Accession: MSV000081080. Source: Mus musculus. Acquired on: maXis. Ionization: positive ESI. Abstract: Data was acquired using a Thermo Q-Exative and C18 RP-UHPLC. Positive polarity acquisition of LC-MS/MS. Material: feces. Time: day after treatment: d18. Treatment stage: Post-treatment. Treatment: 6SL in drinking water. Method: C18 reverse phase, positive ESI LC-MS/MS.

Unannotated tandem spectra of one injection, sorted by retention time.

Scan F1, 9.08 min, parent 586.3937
mz = [115.0778,117.0949,157.1028,175.1343,255.1573,261.1329,273.1378,299.1437,301.1583,302.1597,305.1559,319.1691,331.2112,342.2185,375.2063,377.2156,389.2572,447.2959,448.2999,479.2854,537.3240,563.3791,577.3774,584.0444,584.3680,584.6224,584.8878,586.3923];
RelativeIntensity = [5,5,5,4,5,5,4,12,20,7,7,6,5,5,5,6,9,4,5,5,6,6,5,4,8,6,4,100];

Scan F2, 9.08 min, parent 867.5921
mz = [99.0804,117.0915,151.0918,175.1355,233.1769,296.2031,313.2047,371.2464,377.2214,389.2552,433.2503,493.3078,505.3387,552.3486,563.3881,667.4351,679.4640,725.4698,841.5629,864.2462,864.5718,864.7241,864.9004,865.0328,865.2544,865.5668,865.8941,867.5914];
RelativeIntensity = [2,1,4,3,3,1,3,1,2,2,1,1,2,1,2,1,1,2,2,2,2,1,3,1,2,2,1,100];

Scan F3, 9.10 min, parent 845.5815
mz = [99.0817,115.0794,117.0914,157.1044,157.1243,175.1354,186.1238,233.1808,389.2570,445.2786,505.3395,507.3224,563.3761,565.3690,623.4011,661.4521,681.4470,739.4902,775.4941,790.5231,797.5355,841.9183,842.0589,842.2676,842.9465,843.2705,843.5240,845.5809];
RelativeIntensity = [3,1,1,2,3,3,1,2,2,1,2,1,1,3,1,1,2,2,1,1,2,2,1,3,1,1,1,100];

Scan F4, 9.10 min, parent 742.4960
mz = [99.0814,117.0916,133.0876,144.0777,175.1358,177.1162,233.1796,239.1455,319.1789,389.2557,391.2475,396.7453,421.2398,435.2676,469.2922,476.3024,505.3381,581.3602,593.3877,681.4478,682.8113,706.9835,727.4534,739.4917,739.7989,740.1426,740.4570,742.4948];
RelativeIntensity = [2,5,2,2,2,2,2,2,2,2,2,2,2,2,3,4,3,2,2,2,2,2,2,3,3,4,4,100];

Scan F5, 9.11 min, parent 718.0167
mz = [115.0763,117.0924,175.1367,186.1273,233.1772,313.2059,331.2143,387.2421,389.2551,390.2605,445.2815,447.2999,448.2990,487.3311,503.3254,505.3434,506.3461,545.3709,561.3718,563.3846,564.3845,619.4133,621.4254,622.4349,658.4437,679.4659,680.4777,693.7946];
RelativeIntensity = [30,69,44,27,32,34,40,15,100,31,18,86,36,15,19,92,23,17,19,54,34,19,54,23,17,69,17,16];

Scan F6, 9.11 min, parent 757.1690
mz = [117.0956,133.0886,134.0929,144.0781,175.1339,188.1072,254.1444,368.2134,382.2318,388.2542,389.2257,396.2387,397.2350,447.3047,467.3110,490.8537,535.3670,681.4576,683.4545,697.7984,710.1080,713.1469,728.9985,743.4541,754.1025,754.8199,755.4750,757.1716];
RelativeIntensity = [5,3,3,5,2,2,3,2,2,2,2,2,3,2,3,2,3,3,2,3,3,2,2,3,3,3,4,100];

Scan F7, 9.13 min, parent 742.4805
mz = [115.0743,144.0763,166.0891,175.1308,177.1129,331.6964,350.1805,363.1986,381.2171,391.2275,397.2287,405.2372,433.2671,468.2897,469.2851,542.3386,594.3903,683.1241,683.4540,687.4549,695.4498,695.7609,696.4389,701.9529,724.4871,739.4701,739.8038,742.4811];
RelativeIntensity = [2,2,2,2,2,2,2,2,2,2,2,3,4,2,2,2,2,2,3,2,3,3,2,2,2,2,3,100];

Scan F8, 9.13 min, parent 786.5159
mz = [108.0862,117.0911,157.1218,175.1326,186.1177,313.1954,389.2098,389.2507,447.2501,447.2873,505.2976,505.3295,563.3719,621.4088,679.4204,726.7974,727.4794,727.8013,728.4861,742.1474,742.4771,742.8171,743.4906,750.5162,757.5183,758.0145,758.5209,786.5159];
RelativeIntensity = [2,3,1,1,1,1,2,4,1,2,1,2,2,1,2,1,1,2,2,6,3,4,2,2,2,3,2,100];

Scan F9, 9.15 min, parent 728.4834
mz = [117.0890,157.1002,166.0868,175.1315,177.1141,186.1199,215.1400,233.1716,313.1950,331.2016,389.2440,396.2248,447.2838,476.2785,505.3262,507.3152,563.3691,564.3771,621.4119,637.4069,672.7795,673.7602,679.4481,726.7802,728.4849];
RelativeIntensity = [1,1,1,1,1,1,1,1,1,1,2,1,2,1,1,1,1,1,1,1,1,1,1,2,100];

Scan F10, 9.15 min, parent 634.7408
mz = [108.0836,115.0731,117.0885,144.0714,313.1879,331.1962,389.2458,391.2212,393.2030,418.2495,433.2689,447.2842,505.3199,509.2897,535.3467,563.3605,582.3419,623.3851,625.3653,631.8875,632.0434,632.1470,632.3892,632.7275,632.9089,633.1448,634.7393];
RelativeIntensity = [3,2,3,2,2,3,2,2,2,2,2,6,2,2,2,2,2,2,3,4,3,4,7,3,2,2,100];

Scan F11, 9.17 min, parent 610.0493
mz = [117.0883,133.0825,157.1037,175.1282,233.1702,333.1446,333.1843,338.1885,366.2103,389.2450,390.2516,391.1872,391.2188,410.2607,425.2525,432.2581,439.2627,447.2823,449.2274,454.2843,463.2574,467.2286,468.2763,519.3174,526.3063,541.3552,607.0515,610.0488];
RelativeIntensity = [12,11,7,6,6,6,7,6,6,8,7,7,7,7,9,6,6,14,6,7,6,6,6,6,6,6,8,100];

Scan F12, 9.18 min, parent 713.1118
mz = [87.0409,99.0775,115.0699,117.0882,133.0820,144.0737,151.0783,157.1139,177.1085,233.1675,333.1769,359.2089,367.2042,391.2160,393.1945,447.2787,462.2612,491.2878,505.3118,593.3644,653.4176,653.7621,658.7297,664.4112,664.7518,710.7537,711.4163,713.1114];
RelativeIntensity = [1,2,1,2,2,3,1,2,2,2,2,1,2,1,2,2,2,1,2,1,2,2,1,2,2,2,2,100];

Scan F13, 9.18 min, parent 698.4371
mz = [115.0711,117.0890,313.1913,315.1680,349.1711,381.2269,393.1945,403.2344,447.2569,454.2686,461.2781,462.2594,469.2687,483.2992,505.2982,507.3022,551.3215,593.3638,609.3638,638.7394,639.0909,639.4050,649.7386,683.4048,695.4162,695.7569,696.0714,698.4353];
RelativeIntensity = [1,2,1,1,1,1,2,2,2,2,2,2,1,1,1,2,1,2,2,1,2,1,2,1,2,2,1,100];

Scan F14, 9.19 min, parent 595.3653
mz = [102.0676,117.0883,133.0836,175.1315,289.1134,313.1862,347.1557,359.1908,371.7338,388.2277,389.2375,402.2385,405.2005,405.2388,419.2440,432.7583,447.2777,463.2362,477.2916,504.3017,504.8129,505.3165,519.3170,521.3035,551.3265,561.3365,563.3553,595.3656];
RelativeIntensity = [4,8,4,4,6,5,8,6,4,5,10,7,5,4,4,4,8,5,5,4,4,6,5,4,4,4,6,100];

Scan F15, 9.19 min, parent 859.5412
mz = [103.0351,117.0861,157.1178,175.1277,186.1171,233.1681,313.1882,331.1980,362.1783,389.2383,419.2085,447.2773,491.2723,505.3118,593.3399,651.3926,737.4762,805.4999,805.8310,806.4831,812.1562,824.5305,830.5342,834.8374,856.4996,857.1884,857.5765,859.5389];
RelativeIntensity = [2,3,2,2,2,3,2,1,1,3,1,2,1,1,1,1,1,2,1,1,1,3,2,1,2,1,1,100];

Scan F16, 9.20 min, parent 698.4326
mz = [99.0758,108.0807,117.0874,133.0813,144.0725,157.1160,177.1055,197.1011,347.1909,361.2076,391.2161,403.2284,405.2298,432.7546,433.2421,439.2639,462.2542,467.2894,477.2853,525.2806,551.3168,593.3608,695.4067,696.7327,698.4326];
RelativeIntensity = [1,2,2,3,2,2,2,1,1,1,2,2,1,1,1,1,1,1,1,1,1,2,2,2,100];

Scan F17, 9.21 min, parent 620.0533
mz = [87.0415,99.0774,117.0869,175.1277,269.9209,305.1443,313.1845,331.1910,331.9427,389.2365,393.9534,403.2140,415.9581,447.2744,455.9696,465.2533,475.9822,477.9694,512.8147,537.3013,539.9859,557.9865,563.3574,581.3203,595.3442,617.3551,620.0511];
RelativeIntensity = [2,4,3,2,3,2,3,3,2,5,3,3,3,2,3,2,2,5,2,2,11,3,3,2,2,2,100];

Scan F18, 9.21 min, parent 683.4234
mz = [115.0709,117.0858,133.0794,151.0841,175.1288,177.1080,185.1081,313.1827,353.6851,377.2073,411.2182,417.2480,425.2448,446.2604,447.2728,477.2838,493.2863,535.3267,551.3081,565.3372,567.3318,634.7280,667.3973,680.7366,681.0753,681.4115,681.7425,683.4211];
RelativeIntensity = [2,4,3,2,3,2,2,2,2,2,2,2,2,3,2,2,2,2,2,2,2,2,2,2,2,3,3,100];

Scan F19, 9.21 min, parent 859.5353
mz = [103.0362,108.0817,117.0851,147.0589,175.1280,176.1505,206.1313,389.2394,447.2705,448.2744,477.2565,535.2847,563.3600,737.4707,767.4424,805.4883,805.8325,806.1714,816.0249,823.5357,824.5264,825.4798,830.5247,832.0256,855.9840,856.8635,857.2039,859.5353];
RelativeIntensity = [2,2,3,1,2,1,2,2,1,2,2,2,3,1,1,3,2,2,2,2,1,2,2,1,2,1,2,100];

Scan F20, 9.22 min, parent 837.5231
mz = [115.0712,117.0860,157.1176,175.1279,186.1160,233.1664,375.1825,389.2353,433.2287,438.2697,447.2777,491.2670,505.3135,563.3553,583.3675,723.4203,790.8153,791.1460,791.1528,791.4828,791.8184,808.5191,809.0247,834.8468,835.1669,835.5159,835.8426,837.5227];
RelativeIntensity = [1,1,2,1,2,1,2,1,1,2,2,1,2,2,1,2,3,2,3,2,1,1,2,1,1,1,1,100];

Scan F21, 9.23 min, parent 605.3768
mz = [117.0882,133.0801,175.1255,177.1044,319.1583,363.1886,375.1800,377.2006,389.2344,390.2376,447.2766,455.2551,460.2690,461.2679,468.2687,479.2627,490.2901,490.7924,503.3002,505.3166,548.8447,551.3248,563.3535,588.1096,595.3423,602.6878,603.7031,605.3757];
RelativeIntensity = [4,3,3,5,4,3,2,3,7,2,6,2,2,3,2,2,3,2,2,3,3,2,2,2,2,2,2,100];

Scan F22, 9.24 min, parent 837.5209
mz = [103.0347,115.0689,117.0860,175.1251,179.0939,313.1861,371.2248,375.1857,389.2332,409.2532,433.2274,467.8106,503.2954,505.3108,563.3553,621.3967,737.4669,776.4947,781.4519,790.8172,791.1523,791.4841,791.7895,801.5096,808.5221,834.8226,835.1512,837.5215];
RelativeIntensity = [2,2,2,2,1,1,1,2,3,2,2,1,1,2,1,2,1,1,1,3,4,3,2,2,1,2,2,100];

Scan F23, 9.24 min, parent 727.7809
mz = [103.0345,117.0862,157.1118,233.1601,389.2367,400.2561,411.2108,447.2766,507.2896,512.7937,528.8061,563.3500,571.3436,621.3915,667.4028,668.4214,668.7469,669.0952,673.7311,679.4229,681.0648,683.4197,683.7562,684.0933,684.7592,725.7471,727.7776];
RelativeIntensity = [4,6,5,4,5,4,4,5,4,4,4,7,4,5,5,4,5,4,4,7,4,15,20,12,6,7,100];

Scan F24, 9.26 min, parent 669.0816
mz = [87.0400,108.0823,115.0685,117.0867,133.0812,147.0971,175.1222,261.1251,285.1517,313.1850,319.1595,331.1940,361.1965,393.1953,407.1905,419.2466,447.2675,449.2546,451.2298,461.2710,477.2781,505.3112,565.3315,595.3440,666.0610,666.3885,667.3891,669.0803];
RelativeIntensity = [2,3,2,3,2,2,2,2,2,2,2,2,2,3,2,2,3,2,2,2,2,2,2,2,3,3,2,100];

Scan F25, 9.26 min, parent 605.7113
mz = [115.0683,117.0865,133.0799,186.1125,313.1844,319.1610,331.1974,345.1878,377.1964,389.2349,395.2214,403.2274,421.2235,431.2464,432.2508,447.2749,475.2629,477.2894,479.2668,487.3031,504.8253,505.3125,519.8072,535.3243,548.3301,563.3496,580.8143,605.7094];
RelativeIntensity = [4,6,4,2,3,4,3,2,4,4,2,3,3,3,3,5,2,2,2,3,2,7,2,2,2,2,2,100];

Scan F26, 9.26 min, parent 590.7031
mz = [89.0572,108.0815,115.0753,117.0861,164.9121,175.1268,177.1110,331.1967,352.1976,371.2291,377.1990,389.2331,391.2130,410.2453,439.2542,447.2788,468.2753,496.7866,497.2927,505.3159,565.3278,587.8442,588.1063,588.3527,588.6109,590.6996];
RelativeIntensity = [2,2,2,3,2,2,3,3,2,2,2,5,4,3,3,3,2,2,2,3,2,6,3,7,4,100];

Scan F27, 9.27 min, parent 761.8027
mz = [87.0402,117.0869,144.0695,151.0764,175.1267,177.1047,188.0965,345.6818,363.1874,403.2233,418.2463,419.2269,447.2508,461.2666,477.2820,498.2898,549.3380,702.1082,707.4220,728.4590,728.9778,757.4840,757.9894,758.4907,758.9910,759.4924,759.9890,761.8024];
RelativeIntensity = [2,3,2,1,3,3,2,2,2,2,2,2,1,2,1,2,2,2,2,4,2,8,54,67,27,11,5,100];

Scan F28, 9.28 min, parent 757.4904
mz = [117.0855,144.0731,166.0837,175.1265,177.1062,186.1175,188.0967,233.1679,291.2035,377.1987,389.2365,390.2397,447.2770,448.2743,462.2625,483.2841,490.2786,505.3159,506.3207,507.2932,563.3547,621.3947,680.4417,725.4355,732.7943,737.4753,755.4520,757.4906];
RelativeIntensity = [1,1,1,2,1,1,1,1,1,1,1,1,2,1,1,1,1,2,1,1,1,1,1,1,1,1,1,100];

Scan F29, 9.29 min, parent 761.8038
mz = [115.0684,117.0845,177.1044,221.1317,305.1492,425.2467,437.2119,707.7688,757.4924,757.9908,758.4933,758.9935,759.1138,759.4947,759.9965,761.8039];
RelativeIntensity = [2,2,4,3,2,2,2,2,7,93,85,39,3,24,6,100];

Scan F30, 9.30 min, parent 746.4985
mz = [99.0756,115.0713,117.0875,157.1169,175.1250,186.1162,197.1081,233.1667,255.1464,313.1888,331.1969,371.2254,389.2348,447.2746,448.2784,503.2975,505.3158,506.3201,561.3384,563.3568,564.3585,621.3964,622.4014,679.4344,698.4303,737.4720,738.4789,744.1172];
RelativeIntensity = [23,22,60,29,39,29,20,28,17,43,32,27,97,100,30,20,93,24,21,54,20,61,38,56,17,32,23,18];

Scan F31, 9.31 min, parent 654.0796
mz = [115.0722,117.0892,133.0804,157.1196,175.1287,177.1062,313.1879,349.1747,366.2221,377.2036,389.2411,410.2505,432.7594,447.2771,475.2881,476.2781,476.7943,505.3124,563.3511,593.3680,595.3453,637.3969,651.3883,651.7264,652.0609,654.0790];
RelativeIntensity = [2,2,2,1,3,2,2,2,1,2,2,2,1,2,1,2,1,2,2,2,2,2,2,3,2,100];

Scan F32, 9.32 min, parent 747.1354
mz = [87.0428,99.0771,115.0723,117.0876,157.1178,175.1278,186.1201,233.1672,313.1891,331.1977,371.2292,389.2394,390.2388,447.2784,448.2820,505.3188,506.3226,563.3611,564.3651,565.3539,621.3995,677.4286,679.4420,680.4467,688.1086,735.4744,737.4807,747.1341];
RelativeIntensity = [4,4,3,9,5,7,4,6,6,5,3,11,3,18,5,17,3,9,3,3,9,4,9,3,4,3,6,100];

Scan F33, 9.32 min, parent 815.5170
mz = [108.0809,117.0897,157.0957,157.1183,175.1292,186.1165,331.2023,389.2069,389.2429,447.2440,447.2814,477.2887,505.3170,593.3719,621.3688,679.4036,732.1193,737.4434,761.4797,761.8035,762.1429,780.0099,786.5155,787.0175,795.5125,812.4713,813.5172,815.5164];
RelativeIntensity = [1,2,2,2,1,2,1,2,2,2,3,1,2,1,2,2,1,2,3,3,2,2,2,2,2,1,1,100];

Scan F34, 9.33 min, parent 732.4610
mz = [108.0817,117.0878,133.0812,137.1035,144.0724,157.1176,166.0852,177.1071,188.0995,233.1694,367.2070,393.2003,447.2636,479.2662,483.2867,490.2980,491.2955,534.8304,637.3919,672.7637,673.0992,678.4154,683.4194,684.0897,729.4645,729.7656,730.1084,732.4601];
RelativeIntensity = [2,4,4,2,2,2,2,2,1,2,1,1,1,2,2,2,1,2,2,2,2,2,3,2,2,1,2,100];

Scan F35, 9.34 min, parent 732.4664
mz = [99.0771,115.0733,117.0875,133.0835,144.0729,177.1096,374.2161,410.2453,439.2625,440.2595,454.2779,461.2721,476.2893,490.2956,498.3075,505.3184,667.4131,672.7685,678.0872,678.4136,678.7546,711.4421,728.4754,729.4523,729.4790,729.4932,730.4327,732.4661];
RelativeIntensity = [3,2,3,1,2,1,1,1,2,1,1,1,1,2,1,1,2,1,2,1,1,1,1,1,1,1,1,100];

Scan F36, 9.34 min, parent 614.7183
mz = [99.0750,103.0381,117.0877,124.0735,133.0819,175.1286,191.1226,361.2063,388.2280,389.1991,389.2457,405.2175,446.2604,447.2443,447.2794,463.2776,483.2695,487.3221,503.3093,505.3254,506.3218,533.3374,563.3593,590.7106,595.3859,595.7225,596.0636,614.7191];
RelativeIntensity = [3,3,4,3,3,4,3,3,3,3,7,4,3,3,4,3,3,3,3,3,3,4,3,3,5,3,3,100];

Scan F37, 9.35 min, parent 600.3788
mz = [99.0770,103.0367,117.0879,133.0848,157.1204,233.1734,292.6769,303.1347,313.1890,361.1804,362.2291,389.2411,390.2395,419.2567,431.2533,433.2627,447.2801,477.2470,482.3061,487.3121,505.3223,535.2866,576.0385,576.3702,576.7037,581.0357,598.8609,600.3786];
RelativeIntensity = [2,6,4,3,2,3,3,3,5,3,3,8,3,3,3,3,6,3,3,3,3,3,3,3,3,3,3,100];

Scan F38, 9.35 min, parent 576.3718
mz = [108.0842,117.0869,132.9873,191.1233,195.1180,233.1710,313.1894,331.2015,332.2083,342.2097,347.2060,371.2309,375.1953,388.2334,389.2444,402.2279,429.2665,433.2266,433.2726,446.2701,447.2864,460.7859,475.7951,489.2988,505.3198,530.7946,563.3541,576.3706];
RelativeIntensity = [10,6,6,5,6,4,6,4,4,5,5,6,4,6,13,6,5,5,5,5,9,4,5,7,6,4,9,100];

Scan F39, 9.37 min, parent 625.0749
mz = [87.0422,115.0728,117.0883,125.9888,157.1189,175.1299,285.9465,300.1878,331.9508,363.1925,389.2424,403.2396,405.2366,421.2322,433.2655,447.2814,461.2785,475.9897,477.9828,505.3241,539.9986,558.0143,609.3687,622.0219,622.3853,623.0225,623.3715,625.0718];
RelativeIntensity = [3,4,3,4,3,4,3,2,3,4,3,3,3,3,4,4,2,3,5,5,8,4,3,43,3,16,6,100];

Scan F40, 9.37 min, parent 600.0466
mz = [87.0424,175.1316,255.1566,329.1852,361.1720,371.2315,389.2457,395.2457,404.2373,410.2511,419.2266,424.2581,447.2829,453.2792,459.2505,477.2856,482.7947,490.8094,495.3073,498.7909,505.3331,540.3264,555.3444,563.3771,581.3756,600.0470];
RelativeIntensity = [3,2,2,2,5,3,4,3,3,3,2,4,4,2,3,4,3,3,2,3,2,4,3,2,3,100];

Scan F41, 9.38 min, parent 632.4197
mz = [115.0756,117.0885,157.1203,233.1745,305.1566,313.2010,345.1948,351.2180,363.1942,371.2327,375.2231,389.2471,409.2590,421.2361,425.2578,429.2746,447.2841,454.2720,467.3024,491.3134,505.3232,563.3643,570.3500,604.3989,629.4017,629.7328,630.0609,630.4011];
RelativeIntensity = [34,39,34,31,41,28,34,32,63,32,30,40,30,36,38,27,94,28,29,28,33,34,32,32,33,100,35,40];

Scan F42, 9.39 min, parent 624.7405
mz = [115.0729,117.0872,133.0863,343.2006,371.2350,377.2157,393.9641,403.7402,415.9674,421.2373,432.2641,435.2488,447.2877,455.9845,461.7990,477.9792,479.2794,505.3275,519.8288,540.0004,541.0043,558.0087,621.4056,622.0220,622.3853,623.0247,624.7389];
RelativeIntensity = [2,2,1,1,2,1,3,2,2,2,2,1,3,3,1,2,2,2,1,6,2,2,2,44,2,14,100];

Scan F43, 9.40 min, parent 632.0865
mz = [89.0583,117.0899,133.0863,175.1329,233.1705,305.1561,313.1908,331.2065,338.1979,363.1951,367.2182,389.2468,396.2361,403.2372,409.2596,421.2346,438.2786,447.2886,454.2711,483.8019,505.3320,541.3459,563.3683,610.4000,610.7306,621.4128,629.4025,629.7296];
RelativeIntensity = [40,73,50,41,46,48,41,37,43,40,57,100,68,39,55,47,39,50,47,37,56,38,55,53,41,50,48,60];

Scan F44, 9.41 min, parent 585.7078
mz = [84.0779,103.0416,108.0853,133.0848,175.1319,221.1372,255.1529,259.1073,315.1846,317.1534,331.2015,347.2023,361.2169,433.2657,438.7884,447.2885,467.3098,476.2979,477.2790,503.3191,505.3286,561.3599,562.0310,563.3782,566.0428,567.0580,582.4072,585.7067];
RelativeIntensity = [4,8,6,6,5,5,4,5,6,6,5,4,5,5,6,11,5,5,5,5,6,5,5,7,6,4,7,100];

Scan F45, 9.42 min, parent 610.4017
mz = [87.0439,99.0792,115.0756,117.0893,166.0856,175.1339,233.1746,352.2083,366.2252,377.2075,381.2377,389.2463,435.2491,439.2585,447.2848,449.2649,453.2838,487.3213,503.3153,505.3300,507.3147,526.3290,551.3354,563.3727,565.3544,579.3647,591.6252,610.3996];
RelativeIntensity = [4,2,2,4,2,2,4,4,2,4,2,4,4,2,4,2,2,3,3,2,3,2,2,3,3,2,2,100];

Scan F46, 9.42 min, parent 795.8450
mz = [87.0417,99.0794,117.0894,157.1201,175.1321,186.1224,210.1115,233.1740,375.2313,389.2460,433.2699,447.2852,448.2866,491.3118,505.3275,549.3542,607.3912,621.4093,679.4525,723.4814,737.4924,741.4528,741.8033,742.1300,792.8285,793.5190,794.0225,795.8459];
RelativeIntensity = [3,3,5,3,3,3,2,5,6,7,6,5,3,3,4,3,6,3,3,3,3,3,3,2,2,13,12,100];

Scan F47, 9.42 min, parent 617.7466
mz = [117.0888,133.0882,175.1306,255.1547,313.1921,319.1695,331.2088,374.2204,377.2097,389.2468,403.2420,403.7425,409.2606,432.2647,432.7646,435.2555,436.2467,447.2882,461.2824,490.3042,490.8085,505.3284,539.9973,548.3427,609.3799,614.7281,615.0588,615.3950];
RelativeIntensity = [100,36,38,32,37,39,33,82,39,86,32,36,39,74,54,78,34,86,52,42,39,47,39,37,41,48,49,33];

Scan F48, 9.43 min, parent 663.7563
mz = [108.0837,117.0511,117.0880,166.0889,175.1314,313.1957,319.1313,377.1721,389.2376,391.2220,403.2357,419.2525,446.2722,447.2814,461.2820,490.2950,610.0634,639.4156,640.0875,644.0764,644.4224,645.0827,660.9281,661.1694,661.4205,661.6823,661.9421,663.7567];
RelativeIntensity = [4,4,7,3,4,4,7,4,5,4,6,4,4,5,4,4,4,10,8,4,4,6,4,9,12,6,5,100];

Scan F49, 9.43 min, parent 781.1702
mz = [117.0884,133.0847,144.0750,157.1247,175.1291,188.0994,313.1932,331.2074,353.2012,374.2229,389.2485,447.2800,505.3281,523.3054,563.3617,593.3768,621.4094,726.8015,727.4566,732.4700,732.8011,734.4525,771.4599,778.1631,778.4744,779.4453,779.5194,781.1709];
RelativeIntensity = [2,3,2,2,2,2,2,2,2,2,2,5,4,2,3,2,2,2,2,2,2,2,2,2,2,2,4,100];

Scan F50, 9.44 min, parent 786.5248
mz = [115.0732,117.0890,157.1180,158.1232,175.1297,186.1215,313.1914,389.2438,390.2444,447.2845,505.3255,506.3250,563.3681,621.4053,679.4437,680.4500,732.1278,737.4879,766.1566,766.4872,766.8180,767.1564,781.4921,782.5046,786.5260];
RelativeIntensity = [1,2,1,1,1,1,1,2,1,3,2,1,2,1,1,1,1,1,1,1,1,1,1,1,100];

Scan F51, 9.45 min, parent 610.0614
mz = [89.0609,115.0731,117.0903,137.1050,175.1290,217.1013,291.2114,313.1933,331.2018,333.1822,371.2380,377.2072,389.2423,391.2213,409.2548,410.2483,435.2518,447.2866,449.2670,505.3232,563.3661,610.0608];
RelativeIntensity = [1,1,1,1,1,1,1,1,2,2,1,2,3,2,1,1,1,3,2,3,3,100];
